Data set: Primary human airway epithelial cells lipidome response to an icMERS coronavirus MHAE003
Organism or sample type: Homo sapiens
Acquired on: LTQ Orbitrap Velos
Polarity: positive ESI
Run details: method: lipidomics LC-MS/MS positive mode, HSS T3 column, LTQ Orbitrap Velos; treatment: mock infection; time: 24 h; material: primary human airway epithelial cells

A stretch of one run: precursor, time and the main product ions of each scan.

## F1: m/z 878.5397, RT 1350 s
482.4300	7
552.5041	8
679.5692	8
741.9102	6
744.9550	5
764.7489	6
765.7772	14
766.8790	13
777.7449	10
791.6482	11
801.0566	7
814.7775	6
816.9193	6
818.6251	18
819.6285	10
821.9761	8
842.8302	10
843.7214	9
846.9475	21
860.1914	13
861.1216	52
861.7404	100

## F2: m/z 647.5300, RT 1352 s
491.5934	8
533.6393	3
534.6219	18
535.6353	16
556.7071	4
557.6946	29
629.8976	8
630.7640	100
631.6873	4

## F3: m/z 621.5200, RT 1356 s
353.2661	1
396.2716	3
397.2740	3
466.3938	1
508.3957	7
509.3990	18
565.2098	4
621.5244	100

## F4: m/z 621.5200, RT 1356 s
396.3911	28
397.3673	19
508.5538	74
509.5303	100
510.1311	4
565.3777	13
612.9899	5

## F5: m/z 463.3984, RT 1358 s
140.1069	2
197.1507	7
309.2759	16
351.2741	39
391.3542	2
463.3999	100

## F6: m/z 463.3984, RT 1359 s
197.2255	3
351.3942	100
352.1897	5
445.5218	10
448.5199	3

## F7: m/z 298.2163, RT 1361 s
124.9087	15
141.8782	22
152.8885	11
195.2115	23
200.7928	18
209.2007	13
220.2808	12
222.1809	12
252.3081	20
254.3047	20
268.9088	11
281.3042	100

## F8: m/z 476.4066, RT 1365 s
235.2130	49
235.8680	6
319.8994	8
320.7666	16
333.3065	8
349.3045	6
376.3494	6
394.6656	6
402.7282	17
415.3955	79
420.4816	73
430.8567	17
432.3497	17
433.4709	98
434.2968	16
441.5021	6
443.7045	18
444.6951	10
457.7395	53
459.5056	100
467.8091	18
474.2870	8

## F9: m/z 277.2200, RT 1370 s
111.1134	26
123.1217	10
135.1266	30
137.0704	11
149.1073	27
151.1148	20
161.0966	10
163.1970	24
165.1657	22
175.1923	100
189.1809	6
193.2328	10
203.2022	52
207.2536	5
219.2663	3
221.2498	8
231.2208	4
233.2878	6
259.3199	67
260.1998	7

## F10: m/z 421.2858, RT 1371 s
155.0103	10
164.1068	9
200.1066	8
201.1146	6
202.1223	22
220.1694	49
258.1849	100
266.2840	53
267.2874	20
376.2596	5
404.2582	13
421.2854	84

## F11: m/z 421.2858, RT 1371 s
139.1425	4
155.0986	37
201.2247	5
202.2507	20
220.2502	100
220.9907	15
259.1764	14
268.0361	4
299.3387	6
347.4216	4
361.3980	7
365.4231	11
375.4454	12
376.4494	27
404.4361	38

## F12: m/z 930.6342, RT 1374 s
283.3235	36
631.5802	3
913.2990	14
913.9104	100

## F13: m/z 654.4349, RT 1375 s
97.0607	6
121.1017	8
135.0802	50
173.0951	16
178.0760	5
184.0728	44
185.0766	16
213.1033	6
216.0764	7
253.1430	10
285.1480	55
309.2046	14
341.2106	100
418.0565	6
467.2603	6
479.2113	11
482.2526	6
541.3714	10
563.1434	9
594.4728	12
598.2429	9
606.3990	6

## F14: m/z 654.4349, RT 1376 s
285.2429	24
309.3430	6
341.2992	100
342.0675	5
541.6193	6
553.4014	50
591.5595	5
593.6075	7
594.6854	8
595.5834	6
596.7074	7
597.7347	4
598.5022	7
609.4883	80
635.7861	4
636.6410	16
637.6183	7
644.8840	4

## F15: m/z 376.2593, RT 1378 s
123.1557	13
222.1976	14
234.2896	17
252.2375	12
293.3109	91
302.3340	57
317.3640	16
319.3622	21
320.3455	100
331.3653	26
333.3399	14
344.4062	12
359.4446	52

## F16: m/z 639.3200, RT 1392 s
369.3024	11
433.2820	4
583.4291	29
611.5053	100
612.2719	4
621.5365	5

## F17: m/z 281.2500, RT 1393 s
95.1280	4
109.0850	3
123.1405	7
127.1447	3
137.1404	8
141.1768	4
153.1962	4
155.1215	7
165.1963	7
169.1377	9
179.1986	11
193.2049	4
207.2257	9
211.2110	10
225.2297	9
245.2883	20
263.3165	100
264.2932	30

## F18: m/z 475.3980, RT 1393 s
140.1068	2
209.1504	10
289.0619	5
291.2293	2
292.2033	2
307.0723	4
321.2757	19
345.1246	10
363.1356	6
363.2737	38
401.1866	5
403.3535	4
419.1972	3
460.3754	6
475.3985	100

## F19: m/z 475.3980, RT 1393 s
363.4466	60
364.4301	8
401.4214	4
417.4759	3
419.3374	100
420.1704	5
457.5141	18
460.5421	17
466.4745	5

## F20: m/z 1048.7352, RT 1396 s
309.3344	42
309.9561	5
353.3758	7
441.4064	6
485.4628	3
723.7428	3
988.0465	3
1031.9395	100

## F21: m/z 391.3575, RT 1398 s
95.1149	5
97.0887	7
109.1063	10
111.1357	5
113.1460	5
119.0900	4
125.1126	8
137.1165	8
149.0952	27
151.1590	13
163.1226	5
167.1478	6
179.2318	4
191.2108	13
193.2244	6
261.2271	6
269.3279	8
279.2171	23
307.3672	5
335.2505	8
355.4248	6
373.4290	100

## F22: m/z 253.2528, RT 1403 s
81.0770	8
95.0997	11
109.1100	14
123.1160	12
137.1512	7
138.1094	29
139.1037	12
140.1371	11
141.1581	6
151.1525	7
153.1475	12
165.2051	6
178.2195	12
180.2070	34
181.2025	44
183.1937	12
193.2032	8
195.1115	17
196.2090	60
211.1928	8
235.2497	100
236.2132	26

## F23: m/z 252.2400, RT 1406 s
138.1598	31
153.1852	27
180.2143	100
180.9398	9
234.2814	4

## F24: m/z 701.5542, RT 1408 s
477.5569	10
562.4928	9
588.6430	14
589.7054	32
603.8264	9
613.7205	8
615.8101	10
625.6459	9
628.9325	6
638.7554	17
640.6373	23
641.7275	31
642.6760	13
643.7260	100
644.9341	11
656.4079	21
665.7427	41
669.7157	8
675.0734	8
683.0280	8
683.7903	30
684.7131	22

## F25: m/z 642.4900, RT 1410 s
445.5119	7
459.5462	4
487.5640	3
489.5707	100
526.6469	13
530.5664	27
555.6816	9
556.6578	29
557.6555	37
569.6368	46
570.5957	4
586.6505	12
596.7059	4
612.6913	60
624.7056	27
627.6779	13

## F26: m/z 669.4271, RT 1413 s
102.0913	19
107.0817	6
171.1377	99
172.1414	29
181.0264	9
184.1686	11
199.1688	100
200.1718	26
331.1289	16
369.1825	61
376.2598	12
377.0885	14
387.1915	32
427.2696	6
433.1531	48
476.8228	7
517.8594	7
527.1970	8
583.2582	56
613.2686	40
618.3923	7
639.3191	47

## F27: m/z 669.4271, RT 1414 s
433.3968	9
475.5801	60
518.0986	45
557.6386	11
571.7454	9
583.4744	12
584.4647	8
595.7403	7
609.5775	15
610.7063	16
611.6984	13
613.4202	96
614.1116	7
618.6175	12
619.4408	5
637.8148	6
639.5166	100
642.5605	5
651.6914	27
652.7106	15
653.7862	9
660.9434	8

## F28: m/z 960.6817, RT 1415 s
309.3528	47
310.0174	4
335.4099	3
353.3780	7
441.4352	6
943.0375	15
943.9148	100

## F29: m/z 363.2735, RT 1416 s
99.1240	5
109.1356	6
149.0927	7
177.2304	5
195.2078	6
209.2250	100
210.0148	5
219.2712	5
221.2484	8
223.2725	5
233.2262	4
247.1705	20
251.2842	6
265.3330	7
279.3343	10
292.2859	4
293.3632	6
303.1436	8
306.3637	4
307.2998	38
317.3710	10
346.4214	9

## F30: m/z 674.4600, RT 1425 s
104.0973	4
105.9571	5
140.1442	6
181.0382	5
184.0729	100
219.1383	4
269.7543	5
310.9922	4
311.2589	6
355.9560	5
616.5404	15

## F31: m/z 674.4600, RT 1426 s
184.1718	3
527.5847	3
545.3944	46
561.5856	10
562.6295	13
583.5110	14
601.4113	100
602.1631	6
614.7343	4
615.6560	7
616.7557	23
617.7313	4
639.6771	21
655.8338	9
656.9065	36
657.6292	57
665.8718	4

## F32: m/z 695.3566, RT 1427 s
510.6942	10
580.7814	17
583.5757	12
593.6682	13
594.7350	10
595.6769	13
597.7939	19
607.7186	14
611.6300	30
619.5451	12
631.8124	15
632.7020	16
634.7014	12
635.5893	26
636.7190	14
637.6931	24
639.3643	100
663.6751	11
676.7830	21
677.7173	74
678.7810	50
687.1852	35

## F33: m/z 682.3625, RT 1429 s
393.0865	3
525.1793	15
581.2413	100
637.3036	56

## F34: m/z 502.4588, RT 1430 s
140.1685	5
390.4728	100
391.1401	6

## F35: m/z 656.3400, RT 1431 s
543.6504	3
610.5871	12
611.5821	19
639.4337	100
640.1060	5

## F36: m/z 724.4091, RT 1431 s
474.5623	18
568.9542	24
608.1565	21
611.8169	21
618.2231	19
620.9312	24
625.8425	81
626.8304	18
637.6007	77
639.6423	29
661.6414	26
665.6862	45
674.6259	27
675.7932	48
681.8221	22
690.0063	43
690.7329	37
692.5369	48
705.8761	56
706.8068	79
707.7439	100
715.2736	19

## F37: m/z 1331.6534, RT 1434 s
515.4548	18
555.5647	22
565.1322	17
593.0564	65
601.8103	16
624.9709	18
660.2151	16
662.5549	21
669.2941	17
681.7453	14
721.3618	28
843.3251	15
890.5424	22
1113.6631	23
1123.6096	24
1193.4094	32
1228.5527	30
1284.0859	17
1291.7898	21
1298.6768	60
1302.2563	100
1313.2919	14

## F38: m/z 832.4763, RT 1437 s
177.1553	12
195.1513	18
196.2490	100
281.2092	27
355.2943	39
355.9365	11
429.2838	15
503.4082	12
514.5175	11
647.8909	15
678.9110	22
719.9552	22
720.8998	50
745.8232	23
773.9819	9
774.7130	9
787.9675	14
791.8547	34
796.7795	10
814.7538	35
815.8735	11
824.1514	31

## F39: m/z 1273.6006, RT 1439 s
469.3610	3
525.3141	11
581.4089	39
637.4964	100

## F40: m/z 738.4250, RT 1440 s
487.4138	6
489.7299	6
526.2183	12
553.7544	7
605.9167	10
622.6951	9
623.5704	6
637.6810	53
638.5869	30
639.4719	100
651.4723	8
659.7664	10
664.8876	6
678.9329	6
679.7700	8
680.7560	12
682.6536	7
689.8400	7
693.7262	23
706.7828	7
720.5564	54
721.8402	14

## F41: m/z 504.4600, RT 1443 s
141.1705	14
392.4802	100
393.1814	10

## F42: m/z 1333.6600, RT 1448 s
359.4175	22
413.7235	77
556.3643	27
696.6671	32
771.4958	23
885.9634	38
941.4625	38
983.0723	24
1019.4894	26
1030.1260	34
1036.2493	92
1049.6115	23
1073.4423	30
1118.1703	49
1176.5356	34
1198.5061	21
1205.6499	51
1276.0663	25
1276.9253	50
1289.7479	22
1291.5508	100
1293.9795	74

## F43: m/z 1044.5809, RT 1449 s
407.4031	6
659.5031	9
661.5377	5
701.7052	4
715.7567	5
726.6381	5
729.9202	4
743.7583	7
759.5695	7
877.7579	7
921.5923	4
932.0579	8
933.1318	11
982.1344	9
984.1337	7
1000.2533	4
1009.1926	4
1009.9165	20
1026.2136	4
1027.3873	37
1028.0255	100
1028.9448	7

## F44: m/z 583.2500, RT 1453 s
147.1168	11
148.1202	7
239.0466	9
240.0499	5
295.1095	3
296.1129	4
337.0236	44
338.0270	31
339.0286	6
393.0862	41
394.0894	52
395.0914	11
469.1162	10
470.1206	27
471.1228	7
525.1798	16
526.1833	100
527.1858	29
583.2486	33

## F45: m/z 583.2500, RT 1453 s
525.6299	24
526.4371	100
527.3650	17

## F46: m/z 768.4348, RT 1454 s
450.1655	11
540.7040	11
565.6841	11
594.8618	15
595.6510	23
612.6984	11
627.5823	12
655.8428	19
656.7823	39
659.6228	11
660.5542	42
705.5494	24
709.0404	34
709.9255	24
710.8156	17
711.7306	12
732.7806	11
733.7664	31
736.7819	12
750.6675	100
751.8461	42
760.2604	35

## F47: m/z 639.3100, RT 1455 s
393.0858	4
394.0893	7
395.0915	6
526.1828	13
527.1857	30
582.2451	21
583.2486	100
639.3110	18

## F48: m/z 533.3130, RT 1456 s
106.9143	5
129.9389	5
140.1431	9
176.1112	5
177.8793	6
193.0357	5
265.1772	10
266.1744	8
305.0044	5
361.4443	6
377.3010	36
378.3062	29
392.3234	28
409.4279	5
419.2994	26
420.3041	100
421.3052	25
470.1080	6
518.9676	5
525.1617	16
526.1597	10
531.2180	5

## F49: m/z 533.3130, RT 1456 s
266.3158	3
420.5033	100
421.4517	26
475.5830	4
514.5645	8
515.6701	29
516.5283	5

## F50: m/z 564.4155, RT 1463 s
480.5775	100
508.5611	42
546.6227	4

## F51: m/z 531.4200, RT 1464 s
377.4502	12
419.4194	100
420.0740	6
513.4862	6
516.5618	5

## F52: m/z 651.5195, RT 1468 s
184.0731	83
185.0766	13
480.3570	10
508.3542	3
564.4149	100

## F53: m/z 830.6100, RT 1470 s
90.0629	3
133.0858	21
134.0891	5
177.1113	3
309.2784	100
310.2816	100
311.2845	49

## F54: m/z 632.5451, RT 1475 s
254.1724	8
408.2954	100
478.4226	3
520.4202	66
632.5459	80

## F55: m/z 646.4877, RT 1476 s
422.4670	14
475.5766	8
492.5818	6
533.7142	4
534.5780	100
535.4036	6
541.6544	9
599.6916	17
631.6481	17

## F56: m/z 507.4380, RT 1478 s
283.3185	30
395.4410	100
396.0497	7
447.4468	4
448.4236	4

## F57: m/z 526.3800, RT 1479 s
184.1218	18
185.1400	6
186.1204	3
507.5572	43
508.5553	100
509.4961	6

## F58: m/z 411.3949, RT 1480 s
193.1554	4
217.1937	4
221.2644	4
267.3310	3
285.2252	4
289.2680	3
298.3509	6
299.3538	5
337.4031	4
355.3916	33
369.3767	7
375.4509	9
383.4006	5
393.4610	100
394.4526	12

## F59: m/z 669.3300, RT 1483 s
181.0257	29
189.0308	5
227.0464	5
245.0932	10
283.1090	15
313.1196	40
369.1823	100
383.1977	3
501.1433	5
557.2058	49
613.2684	59
669.3306	18

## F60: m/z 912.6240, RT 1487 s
227.2549	100
227.8740	13
431.4550	6
487.4975	7
531.5341	5
538.4172	9
669.6650	3
799.9984	4
800.9541	4
895.2498	17
895.8907	94

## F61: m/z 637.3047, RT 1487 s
184.0730	5
337.0234	11
393.0858	23
469.1164	6
525.1794	46
581.2415	100
637.3012	14

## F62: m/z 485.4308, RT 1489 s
169.1511	6
341.3561	9
359.3945	6
363.2699	22
383.3747	7
400.4396	4
421.5089	12
423.5174	5
425.5049	13
426.4826	4
429.4099	39
438.5197	4
439.5321	17
441.4307	4
443.4900	11
449.4984	6
452.3718	4
453.5052	5
455.5237	4
466.5192	17
467.5091	100
468.5405	15

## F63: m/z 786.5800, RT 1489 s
133.0858	7
184.0731	100
283.2628	6
309.2784	38
310.2817	41
311.2848	20
